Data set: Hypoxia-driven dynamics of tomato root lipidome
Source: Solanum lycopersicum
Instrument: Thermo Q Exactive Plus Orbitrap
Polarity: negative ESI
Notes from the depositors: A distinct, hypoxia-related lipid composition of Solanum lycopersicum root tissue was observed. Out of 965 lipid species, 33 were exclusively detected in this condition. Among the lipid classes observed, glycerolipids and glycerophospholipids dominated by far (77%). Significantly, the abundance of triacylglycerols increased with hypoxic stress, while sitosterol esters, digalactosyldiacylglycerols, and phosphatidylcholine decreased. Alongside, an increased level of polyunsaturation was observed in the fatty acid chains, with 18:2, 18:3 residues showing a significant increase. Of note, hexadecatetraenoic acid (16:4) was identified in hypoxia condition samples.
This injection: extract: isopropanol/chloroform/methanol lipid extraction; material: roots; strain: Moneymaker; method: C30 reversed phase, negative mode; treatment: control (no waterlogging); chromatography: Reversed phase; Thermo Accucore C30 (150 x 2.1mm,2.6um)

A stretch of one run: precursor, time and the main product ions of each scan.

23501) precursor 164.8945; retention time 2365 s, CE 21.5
[164.8954, 100], [121.0281, 10], [119.9233, 4], [82.9140, 3]

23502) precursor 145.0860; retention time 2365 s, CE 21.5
[115.9194, 100], [100.9322, 80], [116.9196, 9], [101.9324, 8], [99.9244, 7]

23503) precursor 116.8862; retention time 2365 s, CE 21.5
[99.9244, 100], [100.9244, 17], [69.9244, 16], [116.8894, 7]

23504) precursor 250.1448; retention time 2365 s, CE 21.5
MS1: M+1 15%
[250.1448, 100], [204.9808, 8], [103.9188, 7], [220.0337, 3], [232.0244, 3], [195.1995, 3], [136.9374, 3]

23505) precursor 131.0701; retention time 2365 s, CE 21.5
[113.9250, 100], [99.9243, 27], [87.0436, 18], [71.0536, 7], [85.0643, 6], [71.0570, 5], [131.0696, 5], [71.0493, 5], [98.9375, 5], [113.0229, 3]

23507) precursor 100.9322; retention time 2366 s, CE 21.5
[100.9322, 100], [99.9244, 26], [100.9247, 23], [100.9643, 1], [100.8970, 1]

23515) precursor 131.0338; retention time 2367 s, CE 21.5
[113.9249, 100], [99.9244, 30], [87.0437, 13], [131.0338, 9], [98.9374, 5], [85.0644, 5]

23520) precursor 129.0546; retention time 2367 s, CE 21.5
[84.9835, 100], [99.9245, 89], [85.0280, 46], [71.0486, 36], [129.0547, 35], [71.0536, 35], [71.0568, 32]

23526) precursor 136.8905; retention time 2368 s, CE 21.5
[136.8906, 100], [93.0331, 12], [70.7662, 10], [111.5298, 2], [89.2876, 2], [50.7213, 2], [61.7939, 2]

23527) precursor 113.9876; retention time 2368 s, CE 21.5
[97.9299, 100], [68.9943, 90], [69.9977, 80], [113.9877, 12], [93.9642, 5]

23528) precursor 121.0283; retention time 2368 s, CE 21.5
[121.0282, 100], [70.8782, 6], [94.0282, 4], [74.8987, 4], [95.8996, 4]

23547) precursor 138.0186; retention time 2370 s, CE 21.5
[138.0185, 100], [108.0204, 13], [114.8385, 6], [79.0617, 5], [117.1349, 5], [82.0501, 5]

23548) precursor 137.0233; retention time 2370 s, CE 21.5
[93.0332, 100], [70.0340, 82], [137.0234, 82], [70.0381, 41], [93.0442, 16]

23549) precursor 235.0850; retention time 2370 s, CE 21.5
[199.8506, 100], [90.9318, 65], [146.9584, 62], [145.0156, 61], [202.9395, 44], [103.9186, 38], [176.0244, 34], [134.8935, 33], [102.9318, 29], [178.0405, 28], [145.9301, 27], [106.9685, 26]

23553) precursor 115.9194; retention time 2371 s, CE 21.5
[115.9194, 100], [99.9244, 12]

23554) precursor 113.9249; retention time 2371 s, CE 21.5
[113.9249, 100], [97.9299, 11], [68.9943, 9], [69.9976, 9]

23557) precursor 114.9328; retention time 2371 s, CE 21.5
[114.9328, 100], [99.9244, 94], [97.9299, 11], [71.0488, 5], [68.9942, 5]

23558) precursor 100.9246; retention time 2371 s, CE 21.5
[100.9322, 100], [99.9244, 32], [100.9247, 25], [100.8986, 1]

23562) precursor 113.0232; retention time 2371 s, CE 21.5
[68.9943, 100]

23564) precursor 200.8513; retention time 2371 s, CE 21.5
[99.9244, 100], [156.8939, 23], [112.9385, 11], [158.8928, 7], [183.1022, 7], [139.1118, 6]

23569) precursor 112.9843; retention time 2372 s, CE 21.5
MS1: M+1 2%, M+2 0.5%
[68.9943, 100], [112.9843, 9]

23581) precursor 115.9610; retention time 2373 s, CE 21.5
[99.9244, 100], [70.4122, 12]

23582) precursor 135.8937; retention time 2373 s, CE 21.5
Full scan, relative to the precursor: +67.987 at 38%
[135.8935, 100], [71.0519, 17], [71.0556, 13], [93.0333, 8], [99.9247, 6], [71.0472, 6], [51.9061, 4]

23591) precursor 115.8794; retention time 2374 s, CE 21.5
[99.9244, 100], [70.6766, 11]

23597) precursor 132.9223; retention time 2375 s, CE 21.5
[115.9194, 100], [132.9223, 19], [100.9323, 9], [116.9195, 5]

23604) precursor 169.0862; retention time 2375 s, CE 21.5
[125.0959, 100], [169.0863, 43], [70.0261, 32], [70.0303, 16], [71.0489, 13], [125.0598, 12], [82.0955, 7], [111.9591, 6]

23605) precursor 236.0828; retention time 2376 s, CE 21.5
[178.0401, 100], [176.0246, 98], [103.9186, 44], [174.0091, 34], [236.0823, 32], [91.9299, 31], [145.9296, 21], [170.1127, 12], [55.0827, 12], [148.8340, 12], [112.8488, 10], [87.9239, 10]

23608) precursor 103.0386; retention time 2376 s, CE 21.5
[100.9245, 100], [57.0331, 73], [103.0386, 43], [99.9245, 32], [83.9207, 13]

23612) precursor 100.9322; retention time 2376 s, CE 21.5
[100.9322, 100], [83.9295, 1]

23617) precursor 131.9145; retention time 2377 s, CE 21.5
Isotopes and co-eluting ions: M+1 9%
[115.9194, 100], [99.9244, 8], [100.9322, 7]
